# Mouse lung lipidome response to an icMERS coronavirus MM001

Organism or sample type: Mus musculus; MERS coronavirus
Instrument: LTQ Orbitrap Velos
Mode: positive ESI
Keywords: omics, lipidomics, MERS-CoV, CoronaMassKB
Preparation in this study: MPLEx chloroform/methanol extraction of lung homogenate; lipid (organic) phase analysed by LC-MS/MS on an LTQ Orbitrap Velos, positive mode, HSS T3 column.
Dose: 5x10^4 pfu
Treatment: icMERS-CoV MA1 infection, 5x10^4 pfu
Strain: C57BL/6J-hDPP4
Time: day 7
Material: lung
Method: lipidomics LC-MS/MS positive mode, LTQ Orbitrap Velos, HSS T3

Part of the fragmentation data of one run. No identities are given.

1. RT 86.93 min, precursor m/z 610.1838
[95.086,59] [97.101,40] [109.101,43] [110.105,22] [123.117,27] [149.045,160] [167.055,42] [195.065,32] [221.084,260] [225.042,27] [239.094,138] [266.998,35] [281.051,130] [283.263,133] [285.009,260] [299.062,191] [344.976,45] [355.070,1000] [400.984,106] [415.036,102] [418.994,60]

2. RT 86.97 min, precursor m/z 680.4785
[325.316,21] [396.333,23] [418.392,24] [435.251,23] [496.047,26] [498.510,24] [536.272,27] [538.432,21] [551.417,24] [567.420,24] [568.540,33] [569.582,21] [591.404,30] [592.493,25] [593.593,44] [595.422,43] [596.370,28] [603.603,35] [606.527,57] [607.490,60] [608.541,65] [618.785,22] [620.427,166] [621.444,119] [622.593,108] [623.698,60] [624.554,202] [635.634,21] [637.579,21] [638.499,24] [644.553,39] [645.585,53] [651.866,29] [662.587,1000] [663.650,730] [664.828,21]

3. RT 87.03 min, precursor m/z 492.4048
[122.999,51] [242.132,41] [329.219,43] [335.213,47] [357.316,73] [378.468,40] [380.315,56] [387.351,39] [393.450,58] [403.429,40] [404.438,64] [405.460,55] [407.155,65] [409.732,43] [411.370,74] [418.369,51] [423.743,51] [430.275,62] [431.377,67] [432.317,329] [433.437,356] [434.347,205] [435.399,72] [437.362,52] [446.457,85] [447.392,687] [448.246,100] [449.288,55] [450.336,66] [451.413,66] [456.296,90] [457.358,163] [474.476,1000] [475.416,808] [476.383,68] [483.555,171]

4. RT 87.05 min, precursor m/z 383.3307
[113.117,41] [122.942,59] [135.055,59] [157.130,70] [161.133,48] [183.014,37] [193.203,106] [211.120,74] [213.273,47] [239.280,47] [243.188,57] [247.262,273] [251.252,61] [253.205,56] [255.312,39] [265.187,67] [267.231,64] [271.213,61] [281.288,74] [287.264,42] [293.132,79] [295.346,39] [301.210,309] [305.159,65] [309.243,70] [323.235,415] [324.286,93] [325.200,262] [326.256,74] [327.262,704] [328.168,157] [337.267,90] [341.263,78] [347.287,149] [365.316,1000] [366.395,350]

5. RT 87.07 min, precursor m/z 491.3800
[123.134,38] [195.213,27] [255.207,42] [270.283,26] [277.981,30] [307.132,29] [321.218,30] [331.979,37] [349.356,39] [361.312,46] [377.274,42] [379.305,30] [385.249,28] [403.402,163] [405.441,28] [406.273,37] [409.164,56] [417.393,85] [421.209,28] [425.494,50] [429.468,40] [431.387,343] [433.383,227] [434.332,37] [435.402,43] [441.653,46] [445.436,43] [449.383,30] [450.367,59] [455.476,144] [457.270,31] [463.679,64] [473.465,1000] [474.555,265] [475.180,31] [483.039,118]

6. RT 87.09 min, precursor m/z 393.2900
[148.993,466] [150.068,425] [151.015,321] [155.140,62] [169.105,105] [179.123,56] [193.180,50] [205.065,44] [239.277,67] [249.118,42] [251.267,50] [253.076,42] [261.112,77] [262.113,133] [263.136,119] [279.189,208] [280.183,361] [281.147,702] [295.281,52] [303.364,39] [305.312,63] [308.219,60] [319.334,46] [331.366,63] [333.233,329] [334.234,89] [335.229,251] [347.309,67] [349.418,116] [350.222,76] [351.316,46] [357.316,106] [358.225,102] [375.308,1000] [376.366,352] [384.765,57]

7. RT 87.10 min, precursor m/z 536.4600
[95.086,27] [109.102,23] [147.066,42] [149.045,650] [167.055,160] [221.084,132] [223.063,115] [225.042,44] [239.094,58] [264.270,24] [281.051,705] [299.062,1000] [302.908,70] [304.903,22] [320.919,102] [322.914,43] [326.966,82] [341.018,90] [344.976,299] [355.069,30] [358.844,80] [359.028,157] [374.837,28] [392.851,41] [415.036,397] [417.857,360] [418.860,47] [450.428,24] [451.858,35] [476.871,201] [477.870,21]

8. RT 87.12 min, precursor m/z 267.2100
[98.984,11] [123.080,19] [169.086,35] [193.170,501] [224.978,147] [249.198,19] [267.207,1000]

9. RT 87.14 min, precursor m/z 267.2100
[123.126,109] [163.114,26] [169.134,224] [170.193,41] [179.190,40] [185.187,22] [191.114,25] [193.188,1000] [194.062,73] [207.237,164] [209.122,139] [210.120,26] [211.200,167] [223.194,32] [225.261,72] [231.293,69] [249.223,618] [250.272,156]

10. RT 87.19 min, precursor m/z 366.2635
[99.093,46] [109.140,71] [131.092,103] [142.031,52] [153.075,55] [179.126,63] [183.035,79] [222.237,62] [226.161,84] [250.212,43] [253.197,76] [261.267,51] [264.256,67] [265.160,91] [267.288,54] [268.261,67] [278.317,97] [279.225,201] [288.194,66] [291.116,84] [293.197,64] [303.263,60] [305.229,48] [306.156,132] [307.235,60] [308.179,289] [309.148,437] [320.248,145] [321.330,93] [323.144,49] [324.270,192] [330.237,60] [333.200,83] [340.173,76] [348.383,979] [349.339,1000]

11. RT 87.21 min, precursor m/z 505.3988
[227.190,41] [285.286,58] [307.276,48] [325.056,45] [329.329,40] [330.305,44] [335.363,46] [345.411,55] [375.370,55] [391.332,46] [407.380,43] [417.301,73] [420.150,77] [421.303,92] [423.321,59] [429.494,59] [431.298,125] [437.152,53] [439.524,41] [440.187,40] [445.384,319] [446.290,44] [447.402,250] [448.359,96] [449.539,41] [459.383,41] [464.346,54] [469.485,209] [470.434,119] [475.085,91] [477.461,50] [487.456,1000] [488.375,170] [489.484,67] [497.196,213] [497.895,55]

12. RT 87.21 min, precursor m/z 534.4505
[108.148,272] [133.111,340] [136.956,336] [192.997,288] [206.143,302] [398.944,335] [465.550,358] [474.873,1000]

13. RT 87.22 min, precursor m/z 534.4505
[255.202,88] [269.272,73] [312.288,99] [313.111,59] [329.240,138] [341.009,83] [343.295,72] [344.312,77] [362.257,134] [371.247,66] [423.515,87] [433.298,72] [446.470,69] [447.516,228] [449.299,84] [458.386,58] [460.385,71] [461.391,182] [470.852,70] [473.997,344] [474.850,115] [475.547,346] [476.347,190] [477.345,168] [485.391,93] [489.305,107] [491.393,125] [492.330,115] [493.877,69] [498.549,194] [499.428,85] [501.394,64] [504.538,72] [516.543,1000] [517.446,822] [518.460,142]

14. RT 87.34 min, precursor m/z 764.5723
[436.249,47] [465.525,82] [491.537,163] [504.535,52] [508.680,73] [510.129,64] [512.395,54] [520.105,82] [521.724,146] [537.579,47] [563.640,55] [575.683,114] [577.676,113] [603.870,74] [608.157,48] [623.680,232] [652.474,50] [663.623,46] [677.250,52] [679.435,52] [687.821,50] [690.555,85] [704.651,363] [705.791,126] [706.800,188] [708.868,47] [720.791,125] [728.796,57] [729.681,150] [733.027,54] [736.632,55] [746.079,164] [746.844,1000] [747.889,635] [748.792,50] [756.514,51]

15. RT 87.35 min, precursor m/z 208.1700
[166.085,6] [166.122,11] [190.159,9] [208.169,1000]

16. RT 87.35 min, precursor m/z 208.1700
[110.110,86] [116.066,94] [121.157,46] [125.936,50] [134.009,183] [148.184,527] [152.154,158] [162.213,113] [164.167,199] [166.130,732] [167.125,256] [167.913,117] [191.136,1000]

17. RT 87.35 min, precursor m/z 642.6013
[95.086,32] [97.101,20] [109.101,31] [193.087,17] [255.231,43] [283.260,21] [390.802,18] [599.232,19] [642.596,1000]

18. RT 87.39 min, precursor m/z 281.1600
[149.127,64] [150.094,94] [151.158,124] [181.163,21] [182.200,23] [193.122,39] [205.112,226] [206.153,412] [207.134,1000] [217.207,22] [221.262,140] [222.156,21] [223.162,21] [237.202,30] [245.286,77] [253.249,31] [263.290,411]

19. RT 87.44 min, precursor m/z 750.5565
[102.128,1000] [150.032,626] [154.147,748] [197.065,765] [388.140,894] [459.116,772] [543.982,730]

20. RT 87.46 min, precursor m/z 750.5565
[341.347,49] [364.284,156] [365.438,61] [386.757,68] [390.455,218] [476.341,53] [479.587,136] [495.369,56] [507.681,70] [528.665,53] [581.930,98] [589.657,56] [590.714,50] [634.646,62] [642.058,51] [648.716,89] [650.422,53] [652.827,52] [662.477,67] [663.636,440] [665.472,245] [676.659,147] [683.764,81] [688.752,64] [690.463,281] [691.497,144] [692.769,275] [695.866,61] [706.679,51] [708.974,54] [715.023,184] [715.736,171] [728.665,69] [731.964,176] [732.786,1000] [733.802,868]

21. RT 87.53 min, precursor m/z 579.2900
[239.285,116] [301.197,1000] [393.466,21] [491.525,34] [494.132,28] [505.525,26] [511.458,23] [513.557,46] [518.499,29] [519.457,155] [520.537,30] [521.384,74] [533.661,26] [535.503,21] [542.914,25] [543.623,31] [560.627,160] [561.599,370] [562.565,142] [563.429,21] [570.698,38]

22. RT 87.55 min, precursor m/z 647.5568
[535.365,143] [559.533,135] [573.482,144] [587.522,451] [589.516,301] [591.491,314] [601.424,146] [611.661,262] [629.578,1000] [630.526,732]

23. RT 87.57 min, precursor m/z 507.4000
[95.085,820] [97.101,892] [109.101,778] [123.117,454] [129.156,409] [135.117,465] [137.058,459] [137.132,632] [149.131,372] [153.007,403] [197.079,411] [229.191,424] [243.016,1000] [271.048,576] [307.688,344] [371.166,696] [441.446,383]

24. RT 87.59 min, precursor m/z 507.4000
[123.137,45] [225.104,31] [253.145,40] [255.304,47] [269.256,32] [271.290,49] [293.304,34] [305.322,33] [319.285,33] [337.239,30] [369.361,31] [371.264,35] [375.346,41] [381.256,34] [389.267,43] [393.245,35] [394.297,30] [410.372,31] [419.411,63] [422.364,45] [425.329,41] [431.343,33] [433.360,69] [445.542,104] [447.371,305] [448.404,138] [449.343,193] [457.692,34] [461.307,63] [462.553,52] [463.513,70] [471.528,104] [472.474,31] [477.517,29] [489.507,1000] [490.457,265]

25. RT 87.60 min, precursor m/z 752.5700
[95.085,605] [97.102,429] [133.086,504] [135.115,272] [227.200,1000] [228.816,296] [395.993,319] [436.475,363] [511.971,366] [629.047,313] [648.240,331] [734.736,442]

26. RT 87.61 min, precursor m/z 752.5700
[356.715,39] [453.482,57] [473.855,45] [479.571,119] [481.576,87] [495.487,55] [507.537,48] [537.113,46] [559.815,45] [574.170,42] [577.632,42] [594.742,63] [605.837,42] [611.003,71] [628.890,86] [653.466,42] [660.476,66] [662.407,47] [665.707,67] [666.865,77] [667.792,137] [678.083,85] [679.639,112] [692.783,180] [693.625,73] [695.086,57] [697.873,50] [708.708,46] [710.813,57] [716.807,138] [717.784,66] [718.621,54] [722.681,77] [734.768,1000] [735.850,996] [743.967,70]

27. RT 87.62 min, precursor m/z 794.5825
[157.932,605] [160.185,591] [183.838,497] [184.073,1000] [286.053,514] [308.997,487] [409.305,524] [502.189,468] [557.100,557] [685.764,492] [788.931,518]

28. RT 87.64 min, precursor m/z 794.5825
[493.505,329] [495.524,533] [499.457,91] [509.722,165] [510.569,67] [521.578,357] [522.781,112] [523.573,1000] [537.410,138] [549.629,548] [551.037,65] [576.505,65] [577.564,81] [604.624,86] [605.741,285] [619.304,87] [653.819,218] [662.486,111] [663.559,98] [704.647,90] [706.556,85] [709.251,127] [710.181,84] [712.518,85] [716.854,68] [720.714,82] [734.620,161] [735.566,169] [736.859,236] [748.766,89] [750.139,165] [751.900,144] [758.761,222] [759.679,84] [776.780,808] [777.859,727]

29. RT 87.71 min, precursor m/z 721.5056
[413.462,61] [461.485,68] [465.398,72] [469.470,76] [477.349,94] [509.603,59] [517.455,74] [527.352,66] [595.511,260] [605.683,69] [606.826,82] [623.873,76] [625.634,63] [633.338,143] [634.670,88] [636.535,74] [637.559,80] [645.521,66] [660.269,86] [661.625,487] [662.586,193] [663.536,238] [664.435,99] [675.734,121] [677.330,90] [678.633,62] [679.718,69] [685.556,112] [686.723,76] [689.664,88] [691.652,62] [702.975,324] [703.769,1000] [704.686,554] [705.573,102] [712.190,76]

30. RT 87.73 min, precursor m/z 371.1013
[95.086,42] [106.072,26] [106.086,87] [109.101,40] [123.042,94] [123.079,38] [133.101,41] [146.055,27] [149.043,38] [155.089,27] [177.921,27] [181.084,42] [195.021,30] [209.079,100] [211.096,42] [223.096,43] [240.058,42] [266.999,166] [268.262,33] [281.049,47] [283.117,39] [285.010,1000] [299.061,53] [325.331,88] [353.315,28] [355.070,111]

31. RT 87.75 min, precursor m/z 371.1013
[129.032,39] [146.997,27] [241.244,29] [259.177,132] [268.305,25] [311.205,42] [353.250,82] [354.363,36] [355.098,1000]

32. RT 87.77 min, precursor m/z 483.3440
[171.179,47] [209.122,44] [227.252,137] [239.207,55] [251.145,48] [269.089,39] [283.216,64] [297.195,41] [301.211,62] [309.214,61] [311.296,60] [329.229,57] [337.344,53] [343.251,50] [351.229,73] [353.229,57] [363.315,49] [367.355,39] [383.397,36] [388.988,42] [395.234,53] [397.400,37] [399.201,89] [409.268,85] [422.229,38] [423.273,413] [424.408,85] [425.288,193] [426.324,48] [437.388,91] [439.310,58] [441.346,81] [447.353,58] [465.336,1000] [466.377,590] [474.887,36]

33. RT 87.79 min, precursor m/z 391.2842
[71.071,155] [113.083,347] [149.004,955] [149.817,27] [167.020,178] [261.096,233] [279.147,1000] [279.990,21] [373.369,21]

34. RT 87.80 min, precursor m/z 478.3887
[111.137,42] [193.235,52] [245.246,42] [246.305,62] [261.269,50] [264.992,46] [309.249,43] [319.361,52] [320.400,73] [337.302,62] [367.216,51] [379.287,91] [381.252,40] [390.763,52] [391.450,168] [393.166,106] [394.335,45] [396.176,47] [404.408,100] [415.321,73] [416.453,99] [418.506,221] [419.379,246] [420.369,182] [421.258,52] [432.491,98] [433.523,54] [435.345,64] [436.371,91] [437.315,53] [442.257,44] [443.306,178] [460.471,1000] [461.355,950] [462.165,65] [469.650,43]

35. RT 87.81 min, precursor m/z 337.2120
[95.086,244] [109.101,286] [123.080,225] [123.117,221] [133.101,160] [138.001,196] [179.027,339] [188.963,121] [209.102,175] [217.146,197] [221.116,374] [224.975,188] [249.145,308] [277.139,198] [277.179,170] [281.788,137] [337.217,1000]

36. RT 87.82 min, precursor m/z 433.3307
[98.984,1000] [149.023,162] [154.120,52] [155.124,22] [208.953,145] [210.950,183] [212.948,30] [320.920,25] [433.330,62]

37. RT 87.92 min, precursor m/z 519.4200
[123.162,46] [195.213,38] [255.215,60] [265.246,44] [267.303,51] [311.253,75] [313.214,65] [327.287,67] [363.392,44] [371.277,49] [383.407,49] [387.312,72] [403.338,45] [407.417,68] [431.394,54] [434.305,81] [435.355,54] [437.473,62] [443.315,55] [445.244,157] [457.452,62] [459.381,296] [461.478,157] [463.467,56] [473.513,96] [474.357,43] [475.356,73] [476.382,44] [477.482,49] [478.336,47] [484.715,41] [485.519,56] [491.534,80] [501.482,1000] [502.543,247] [510.922,58]

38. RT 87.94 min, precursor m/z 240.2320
[94.109,20] [98.071,21] [134.969,24] [137.108,22] [140.160,43] [152.146,63] [156.192,30] [168.151,20] [177.075,67] [180.220,1000] [181.127,380] [182.107,465] [194.232,56] [196.192,143] [222.246,806] [223.226,229] [224.192,39]

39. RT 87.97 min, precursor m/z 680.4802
[381.423,36] [425.330,36] [436.407,40] [438.180,43] [509.976,36] [523.449,33] [536.801,37] [537.492,36] [552.406,33] [592.476,37] [593.793,102] [595.420,109] [596.514,39] [604.654,47] [606.553,50] [607.740,61] [608.578,37] [612.352,50] [618.472,36] [619.838,57] [620.526,142] [621.551,104] [622.516,135] [623.362,61] [624.617,274] [628.078,37] [634.556,58] [636.813,55] [638.082,39] [638.903,43] [644.799,42] [645.656,58] [651.677,47] [661.858,103] [662.670,919] [663.669,1000]

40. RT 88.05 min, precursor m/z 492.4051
[221.252,33] [306.309,48] [324.311,36] [329.355,81] [349.383,53] [357.311,45] [377.414,30] [380.188,39] [388.417,30] [403.354,37] [404.457,100] [407.445,52] [418.438,93] [419.322,58] [421.472,48] [429.299,41] [431.686,100] [432.389,223] [433.436,236] [434.385,172] [435.198,142] [436.256,70] [437.529,40] [446.825,160] [447.451,810] [448.432,92] [449.446,42] [450.209,65] [451.183,59] [452.426,31] [456.323,143] [457.370,88] [470.091,32] [474.475,1000] [475.423,803] [484.445,47]
